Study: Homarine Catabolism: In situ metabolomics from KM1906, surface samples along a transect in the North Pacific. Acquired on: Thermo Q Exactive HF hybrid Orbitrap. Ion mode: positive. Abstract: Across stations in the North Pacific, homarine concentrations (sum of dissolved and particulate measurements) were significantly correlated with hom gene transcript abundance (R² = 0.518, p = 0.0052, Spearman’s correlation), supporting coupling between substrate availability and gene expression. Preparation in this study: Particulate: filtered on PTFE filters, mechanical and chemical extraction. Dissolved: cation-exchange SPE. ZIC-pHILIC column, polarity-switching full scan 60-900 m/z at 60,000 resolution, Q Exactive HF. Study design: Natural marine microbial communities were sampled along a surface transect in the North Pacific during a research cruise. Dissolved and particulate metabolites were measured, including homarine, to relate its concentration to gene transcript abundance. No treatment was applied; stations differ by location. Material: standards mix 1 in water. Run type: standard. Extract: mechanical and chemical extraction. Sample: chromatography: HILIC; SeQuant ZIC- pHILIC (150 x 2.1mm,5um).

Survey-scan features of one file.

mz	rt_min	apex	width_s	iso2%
113.060	0.60	2.4e4	8	-
111.067	0.60	2.2e4	14	-
182.027	0.60	2.1e4	5	-
84.056	0.60	2.0e4	21	-
159.022	0.60	2.0e4	11	-
103.095	0.61	2.2e4	34	-
110.072	0.63	2.6e4	82	-
179.064	0.63	2.3e4	76	-
258.279	0.63	2.2e4	36	-
447.347	0.63	2.2e4	45	-
304.248	0.63	2.2e4	54	-
394.353	0.63	2.1e4	59	-
306.181	0.63	2.1e4	16	-
191.164	0.63	2.0e4	35	-
420.333	0.64	2.6e4	17	-
126.092	0.64	2.5e4	72	-
366.373	0.64	2.4e4	76	-
170.997	0.64	2.3e4	19	-
105.070	0.64	2.2e4	61	-
248.164	0.64	2.0e4	75	-
256.166	0.64	1.9e4	9	-
158.097	0.66	3.1e4	113	-
492.405	0.66	2.3e4	46	-
339.088	0.66	2.3e4	61	-
275.278	0.66	2.2e4	36	-
227.341	0.66	2.1e4	19	-
112.087	0.66	2.1e4	36	-
399.359	0.67	2.2e4	13	-
231.159	0.67	1.9e4	34	-
60.058	0.69	2.7e4	6	-
313.996	0.69	2.0e4	11	-
166.966	0.71	2.2e4	63	-
203.184	0.72	2.6e4	23	-
154.123	0.72	2.4e4	78	-
416.374	0.72	2.3e4	77	-
249.185	0.72	2.3e4	30	-
235.081	0.72	1.9e4	6	-
172.153	0.75	2.8e4	60	-
183.010	0.75	2.0e4	37	-
128.071	0.75	1.9e4	13	-
290.252	0.75	1.9e4	45	-
167.987	0.77	2.2e4	64	-
86.084	0.77	2.1e4	23	-
116.053	0.77	2.1e4	75	-
193.159	0.80	2.2e4	37	-
150.128	0.80	1.9e4	5	-
340.394	0.80	1.9e4	28	-
163.148	0.80	1.9e4	14	-
199.144	0.83	2.3e4	17	-
131.163	0.84	2.4e4	65	-
256.166	0.86	2.1e4	45	-
117.066	0.87	2.1e4	17	-
452.295	0.87	1.9e4	12	-
60.058	0.89	2.7e4	15	-
182.118	0.89	1.9e4	40	-
222.950	0.89	1.9e4	46	-
182.191	0.89	1.9e4	26	-
101.080	0.91	2.3e4	76	-
264.160	0.91	2.2e4	78	-
141.114	0.92	9.6e4	77	-
104.037	0.94	2.7e4	67	-
262.238	0.94	2.1e4	39	-
67.030	0.94	2.0e4	9	-
198.113	0.97	1.9e4	35	-
141.091	0.98	2.4e4	68	-
355.369	1.00	2.1e4	45	-
65.027	1.01	2.3e4	79	-
206.140	1.03	2.0e4	62	-
249.185	1.03	1.9e4	9	-
258.279	1.05	2.3e4	43	-
199.049	1.05	2.0e4	49	-
294.952	1.09	2.8e4	69	-
171.102	1.09	2.0e4	9	-
103.956	1.11	2.6e4	115	-
334.311	1.11	2.3e4	47	-
135.117	1.11	2.0e4	13	-
208.021	1.11	2.0e4	70	-
210.930	1.11	2.0e4	10	-
88.051	1.13	2.3e4	55	-
222.950	1.13	2.2e4	22	-
205.086	1.13	1.9e4	37	-
165.139	1.16	2.0e4	6	-
84.056	1.19	1.9e4	12	-
196.081	1.20	2.0e4	40	-
120.056	1.22	2.1e4	17	-
216.979	1.22	2.0e4	28	-
191.164	1.22	1.9e4	33	-
275.278	1.22	1.9e4	12	-
112.062	1.23	7.5e4	16	-
138.066	1.26	2.3e4	28	-
354.337	1.26	2.3e4	19	-
420.333	1.26	2.1e4	61	-
415.212	1.26	1.9e4	26	-
202.964	1.28	2.1e4	43	-
170.997	1.28	2.0e4	17	-
227.325	1.28	1.9e4	23	-
297.041	1.28	1.9e4	5	-
100.040	1.33	2.1e4	13	-
335.011	1.38	8.8e4	7	-
138.091	1.38	2.4e4	31	-
